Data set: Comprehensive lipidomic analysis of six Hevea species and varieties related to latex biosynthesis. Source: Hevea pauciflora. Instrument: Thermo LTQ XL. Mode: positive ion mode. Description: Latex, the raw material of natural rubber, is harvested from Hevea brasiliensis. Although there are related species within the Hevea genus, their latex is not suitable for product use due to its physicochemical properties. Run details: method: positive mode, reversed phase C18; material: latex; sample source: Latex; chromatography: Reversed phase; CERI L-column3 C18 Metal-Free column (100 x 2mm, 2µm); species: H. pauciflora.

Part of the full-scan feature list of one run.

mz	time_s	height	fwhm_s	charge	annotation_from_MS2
485.4	70	1.0e4	11	-
599.4	76	5.0e4	22	1
216.1	78	2.4e4	16	1
613.4	78	1.3e4	12	-
713.4	82	6.6e4	16	1
882.6	82	2.1e4	18	1
996.6	86	1.1e4	15	1
850.5	131	1.0e4	17	1
567.4	153	1.0e4	8	1
415.2	169	1.7e5	10	1	C24H31O6+
281.1	169	8.1e4	15	1	C15H21O5+
460.3	174	9.8e3	12	-
415.2	203	3.0e4	35	1
437.2	211	3.9e4	40	1
281.1	227	1.2e4	15	-
551.4	523	9.7e3	10	-
529.4	524	5.4e4	12	1
529.4	546	4.0e5	6	1
551.4	550	6.3e4	12	1
528.4	550	3.6e4	12	-
511.4	550	1.3e4	8	-
567.4	550	9.7e3	12	1
529.4	554	5.7e5	11	1
439.3	584	1.2e4	6	1
440.4	589	2.5e4	11	1
340.3	591	1.8e4	11	-
1010.4	595	2.1e4	21	-
1011.5	601	1.6e4	47	-
1010.5	606	2.4e4	26	-
531.3	620	7.9e4	18	1
263.1	620	5.2e4	18	1	C15H19O4+
397.2	620	2.7e4	18	1
381.3	634	1.9e4	11	1
481.3	636	1.4e4	12	1
1258.6	646	4.7e4	11	1
453.3	672	9.5e3	11	-
282.3	679	2.5e4	9	1
381.3	689	2.8e4	9	1
723.6	695	1.4e4	16	1
368.3	707	1.0e4	13	1
